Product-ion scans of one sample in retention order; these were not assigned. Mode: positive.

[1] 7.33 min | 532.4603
55.0209 40
89.0066 31
115.0215 45
143.0164 411
161.0267 44
329.2151 441
347.2269 36
515.4145 999

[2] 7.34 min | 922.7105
143.0151 50
329.2144 200
391.2840 90
515.4125 999
532.4399 611
758.5010 46
764.5200 33
802.4954 43
922.7142 88

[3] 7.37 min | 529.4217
59.0632 999
139.1257 428
161.1000 71
203.1072 80
529.4286 257

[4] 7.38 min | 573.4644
59.0632 350
155.1443 21
355.2867 37
356.2993 40
383.3189 54
384.3206 162
412.3471 20
412.3609 56
471.1935 33
573.4715 999

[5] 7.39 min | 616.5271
102.1295 629
283.0161 138
297.0119 85
553.2939 77
556.5189 348
565.3618 117
581.3879 197
614.5450 162
616.5333 999

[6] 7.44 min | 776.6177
355.0701 364
356.0701 204
357.0682 283
371.1004 363
372.1019 190
373.0991 334
431.0845 143
445.1216 146
447.1202 248
776.6163 999

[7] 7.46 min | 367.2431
59.0677 73
201.1431 175
202.0552 60
220.9649 152
263.0141 203
280.0959 195
307.0082 56
307.0885 74
350.3138 138
367.2454 999

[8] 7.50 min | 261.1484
98.9758 999
99.9788 268
140.0027 244
141.0056 183
158.9944 375
159.0307 177
159.9980 247
160.0362 183
220.0553 146
261.1514 172

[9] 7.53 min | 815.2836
59.0624 154
564.8420 69
753.1068 40
771.0580 162
815.2791 999

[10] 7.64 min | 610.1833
221.0835 96
266.9995 76
281.0509 101
285.0086 23
355.0707 535
400.9850 63
415.0357 48
489.0555 21
577.1271 30
610.1855 999

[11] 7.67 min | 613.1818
147.0679 38
222.0885 46
355.0661 90
356.0691 124
357.0672 178
358.0653 222
403.9949 62
418.0361 45
492.0427 40
613.1786 999

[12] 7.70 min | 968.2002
460.9522 70
668.9667 106
757.0195 217
845.0814 610
845.1122 115
845.1267 198
861.1253 999
861.1761 72
951.1926 176
968.2002 85

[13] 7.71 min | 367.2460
88.1134 138
220.9715 62
263.0178 136
280.0892 35
280.1079 94
280.1880 23
367.2409 999

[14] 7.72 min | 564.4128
120.9809 244
173.0786 49
192.9854 77
192.9984 154
273.1929 107
361.1782 141
361.1923 573
519.4589 127
547.3821 999

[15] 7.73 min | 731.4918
69.0448 104
495.2598 51
671.4424 89
729.0922 62
731.4839 999

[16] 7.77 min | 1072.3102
281.0536 43
341.0170 32
355.0695 126
371.1000 155
429.0829 64
445.1272 99
503.1081 29
664.4536 41
1037.2799 48
1072.3097 999

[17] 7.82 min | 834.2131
400.9978 152
534.9667 131
623.0480 118
697.0702 125
711.1055 234
727.1437 377
773.9066 158
799.1951 161
817.1943 420
834.2255 999

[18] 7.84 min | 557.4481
59.0632 463
167.0786 71
167.1556 44
256.9700 20
332.9292 31
413.2743 68
474.4336 37
540.1593 20
540.1830 29
557.4507 999

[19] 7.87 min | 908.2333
341.0225 49
355.0692 129
371.1002 151
429.0855 57
445.1168 82
608.9885 60
697.0651 123
785.1304 272
801.1633 311
908.2385 999

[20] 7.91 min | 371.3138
59.0635 380
111.0488 63
129.0539 161
164.9583 100
166.9509 262
184.9644 76
194.9571 156
266.9796 117
268.9760 999
354.3704 67

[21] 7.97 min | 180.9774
56.9643 72
71.9514 65
98.9760 999
116.9841 114
121.9672 159
139.9712 420
140.0027 133
140.9893 91
150.9884 141
163.9652 221

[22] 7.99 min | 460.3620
57.0724 83
127.1109 139
155.1374 49
271.1891 596
271.2138 71
299.2222 999
327.2538 422
355.2846 443
383.3157 64
460.3675 793

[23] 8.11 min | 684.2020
207.0319 22
221.0840 57
266.9985 22
281.0507 36
341.0184 212
355.0702 145
359.0273 30
400.9863 25
429.0889 338
684.2023 999

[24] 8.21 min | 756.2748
88.1141 592
365.1400 192
366.1405 73
483.3484 63
547.8223 45
573.9488 46
633.9197 48
660.8980 49
695.9725 50
756.2681 999

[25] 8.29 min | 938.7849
149.0226 116
167.0332 47
279.1611 70
391.2849 999
408.3094 43
419.3516 223
475.4133 404
531.4725 87
548.5027 558
938.7832 257

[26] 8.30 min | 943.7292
413.2666 999
553.3799 62
553.4614 296
943.7386 497

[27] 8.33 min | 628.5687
102.1282 45
127.1111 34
183.1750 39
327.2544 49
355.2859 276
383.3169 589
411.3474 691
439.3795 561
467.4101 999
495.4406 74

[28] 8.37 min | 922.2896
281.0516 37
341.0167 53
355.0700 172
371.1012 260
429.0877 111
445.1191 169
503.1097 27
519.1360 29
815.2144 31
922.2897 999

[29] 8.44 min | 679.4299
343.0584 32
399.1142 50
455.1791 124
455.2049 37
511.2421 760
567.3054 300
577.3319 204
581.5302 50
623.3674 338
679.4279 999

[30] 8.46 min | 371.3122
59.0637 265
129.0535 67
166.9510 262
184.9610 90
194.9585 116
266.9833 150
268.9768 999
288.9561 47
353.2322 39
354.2103 52

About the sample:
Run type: standard
Method: positive mode
Material: lipid standards
Title: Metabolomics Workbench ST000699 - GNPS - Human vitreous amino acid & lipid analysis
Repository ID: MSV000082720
